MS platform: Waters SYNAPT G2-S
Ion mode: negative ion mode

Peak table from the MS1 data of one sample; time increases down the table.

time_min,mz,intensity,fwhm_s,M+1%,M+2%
3.07,397.150,3.0e3,4,-,-
3.07,165.019,2.6e3,3,-,-
3.07,469.076,2.2e3,5,-,-
3.07,667.224,1.6e3,3,-,-
3.07,129.091,1.5e3,5,-,-
3.07,309.101,1.1e3,28,-,-
3.07,380.175,8.2e2,8,32,-
3.07,491.157,7.3e2,8,-,-
3.07,515.082,6.6e2,6,-,-
3.07,116.035,4.7e2,4,-,-
3.07,355.140,4.5e2,5,-,-
3.07,715.093,4.0e2,4,-,-
3.07,257.082,3.9e2,8,-,-
3.07,419.190,3.6e2,15,-,-
3.07,455.097,2.2e2,6,-,-
3.08,503.084,4.2e3,4,-,-
3.08,556.253,4.0e3,4,-,-
3.08,309.106,2.0e3,10,-,-
3.08,258.135,1.8e3,4,-,-
3.08,155.107,1.8e3,8,-,-
3.08,810.255,1.5e3,3,-,-
3.08,365.182,1.4e3,7,-,-
3.08,346.132,1.3e3,7,-,-
3.08,518.166,8.5e2,4,-,-
3.08,405.213,8.4e2,3,-,-
3.08,295.129,7.4e2,11,-,-
3.08,536.129,6.7e2,9,27,27
3.08,407.088,5.9e2,4,-,-
3.08,341.090,5.6e2,8,-,-
3.08,137.060,5.6e2,24,-,-
3.08,190.018,5.3e2,24,-,-
3.08,223.080,4.6e2,17,-,-
3.08,399.038,4.6e2,11,-,-
3.08,263.003,3.5e2,10,-,-
3.08,217.018,3.3e2,11,-,-
3.08,189.988,2.9e2,4,-,-
3.10,289.166,3.6e3,8,17,-
3.10,320.117,2.9e3,12,22,13
3.10,405.119,2.6e3,5,-,-
3.10,240.124,2.5e3,5,-,-
3.10,359.134,1.9e3,5,-,-
3.10,223.061,1.4e3,4,-,-
3.10,240.085,8.9e2,8,-,-
3.10,429.156,6.7e2,4,-,-
3.10,313.165,5.3e2,16,-,-
3.10,358.128,4.0e2,10,-,-
3.10,101.024,3.6e2,13,-,-
3.10,197.118,3.0e2,9,-,-
3.10,178.087,2.3e2,16,-,-
3.12,433.078,3.0e3,5,-,-
3.12,413.144,2.0e3,5,-,-
3.12,375.129,1.9e3,6,-,-
3.12,451.125,1.5e3,7,-,-
3.12,209.045,1.1e3,4,-,-
3.12,283.156,9.5e2,4,-,-
3.12,302.056,7.1e2,9,-,-
3.12,301.056,3.0e2,16,-,-
3.15,222.077,3.8e3,19,-,-
3.15,211.061,1.8e3,5,-,-
3.15,361.129,1.3e3,5,20,-
3.15,133.069,1.0e3,5,-,-
3.15,363.184,7.4e2,5,-,-
3.15,309.133,3.1e2,7,-,-
3.16,431.192,3.5e3,5,22,-
3.16,262.112,3.2e3,5,-,-
3.16,379.211,2.6e3,5,-,-
3.16,287.150,1.3e3,10,-,-
3.16,429.177,1.0e3,6,-,-
3.16,315.180,5.6e2,9,-,-
3.16,411.129,4.7e2,10,-,-
3.16,209.081,4.4e2,6,-,-
3.16,391.197,4.0e2,15,-,-
3.16,333.008,3.3e2,27,-,-
3.16,374.129,3.1e2,13,-,-
3.16,167.071,2.7e2,13,-,-
3.16,471.187,2.6e2,10,-,-
3.18,243.123,9.8e2,10,-,-
3.18,199.134,9.1e2,4,-,-
3.18,157.087,8.5e2,4,-,-
3.18,164.071,8.1e2,9,-,-
3.18,238.108,6.6e2,5,-,-
3.18,415.121,6.4e2,5,-,-
3.18,215.128,6.0e2,6,-,-
3.18,147.046,4.6e2,6,-,-
3.18,445.169,4.5e2,4,-,-
3.18,265.105,3.4e2,7,-,-
3.18,134.061,2.3e2,9,-,-
3.20,439.161,2.7e3,4,30,-
3.20,276.091,2.1e3,4,-,-
3.20,171.102,1.8e3,4,-,-
3.20,402.185,1.8e3,5,-,-
3.20,273.170,1.4e3,4,-,-
3.20,128.035,1.2e3,4,-,-
3.20,256.118,1.2e3,5,-,-
3.20,236.093,1.2e3,4,-,-
3.20,162.023,1.0e3,8,-,-
3.20,226.108,9.7e2,3,-,-
3.20,418.210,9.6e2,6,-,-
3.20,381.013,8.9e2,21,-,-
3.20,383.132,6.8e2,3,-,-
3.20,212.092,6.5e2,8,-,-
3.20,389.144,6.3e2,11,-,-
3.20,253.056,6.1e2,4,-,-
3.20,493.137,4.3e2,4,-,-
3.20,128.051,3.7e2,4,-,-
3.20,648.234,3.3e2,8,-,-
3.20,343.139,3.1e2,12,-,-
3.20,207.064,2.5e2,14,-,-
3.20,443.157,2.4e2,7,-,-
3.21,195.113,3.7e3,3,-,-
3.21,217.144,2.8e3,4,-,-
3.21,403.161,2.4e3,5,-,-
3.21,186.055,2.3e3,4,-,-
3.21,585.217,1.8e3,3,-,-
3.21,417.212,1.4e3,5,-,-
3.21,272.054,1.1e3,4,-,-
3.21,453.175,8.5e2,6,-,-
3.21,511.053,7.1e2,24,-,-
3.21,333.192,5.7e2,16,-,-
3.21,269.103,5.1e2,11,-,-
3.21,262.011,4.9e2,14,-,-
3.21,329.123,4.8e2,4,-,-
3.21,609.147,3.0e2,4,-,-
3.23,240.124,2.8e3,5,10,-
3.23,359.171,2.5e3,4,-,-
3.23,461.073,1.5e3,4,-,-
3.23,306.995,1.2e3,16,-,-
3.23,227.038,7.1e2,14,-,-
3.23,308.153,6.5e2,15,-,-
3.23,375.164,5.7e2,4,-,-
3.23,229.108,5.1e2,6,-,-
3.23,472.164,3.9e2,8,-,-
3.23,378.120,3.7e2,4,-,-
3.23,185.118,2.9e2,14,-,-
3.23,200.986,2.6e2,5,-,-
3.25,477.176,3.9e3,4,25,-
3.25,271.154,3.2e3,5,-,-
3.25,385.150,1.5e3,4,-,-
3.25,375.129,1.3e3,7,20,-
3.25,193.035,9.9e2,6,-,-
3.25,451.159,8.9e2,3,-,-
3.25,508.224,6.2e2,8,47,-
3.25,357.082,5.6e2,4,-,-
3.25,213.077,5.0e2,6,-,-
3.25,247.013,4.9e2,9,-,-
3.25,311.150,3.8e2,14,-,-
3.25,280.974,3.6e2,27,-,-
3.25,419.157,3.0e2,8,-,-
3.25,169.086,2.9e2,10,-,-
3.27,175.024,4.2e3,6,-,-
3.27,113.024,4.0e3,4,-,-
3.27,435.223,2.4e3,4,-,-
3.27,389.181,1.2e3,7,21,-
3.27,304.111,1.1e3,4,25,-
3.27,371.096,9.8e2,6,-,-
3.27,127.076,9.3e2,4,-,-
3.27,333.155,9.2e2,3,-,-
3.27,301.165,8.8e2,4,-,-
3.27,186.113,5.2e2,8,-,-
3.27,255.124,5.0e2,11,-,-
3.27,512.060,3.1e2,10,-,-
3.27,335.166,2.9e2,6,-,-
3.28,267.030,2.7e3,6,-,-
3.28,269.045,2.6e3,6,16,-
3.28,258.134,1.6e3,6,-,-
3.28,346.096,1.2e3,9,-,-
3.28,267.160,9.1e2,6,-,-
3.28,415.161,7.0e2,7,-,-
3.28,284.149,4.2e2,4,-,-
3.28,447.224,4.2e2,12,-,-
3.28,263.149,4.0e2,6,-,-
3.28,285.134,3.3e2,33,-,-
3.28,413.181,2.5e2,16,-,-
3.30,359.134,4.4e3,5,14,-
3.30,467.060,2.0e3,5,21,-
3.30,278.106,1.6e3,7,-,-
3.30,418.208,1.4e3,5,-,-
3.30,276.090,1.4e3,5,-,-
3.30,407.192,9.5e2,5,-,-
3.30,293.015,7.2e2,14,-,-
3.30,395.135,6.9e2,5,-,-
3.30,360.135,5.6e2,8,-,-
3.30,399.128,5.3e2,8,-,-
3.30,287.186,4.3e2,9,-,-
3.30,502.175,2.9e2,8,-,-
3.30,177.056,2.7e2,36,-,-
3.33,223.108,3.8e3,5,-,-
3.33,425.182,1.2e3,5,26,-
3.33,273.171,9.2e2,8,-,-
3.33,429.211,7.0e2,7,-,-
3.33,372.145,3.0e2,9,-,-
3.33,301.074,2.2e2,11,-,-
3.35,248.092,3.3e3,5,12,-
3.35,383.133,2.3e3,5,-,-
3.35,242.997,1.6e3,17,-,-
3.35,224.092,1.5e3,6,-,-
3.35,301.145,1.2e3,6,-,-
3.35,499.159,8.9e2,7,-,-
3.35,353.183,6.2e2,4,-,-
3.35,637.144,5.2e2,11,-,-
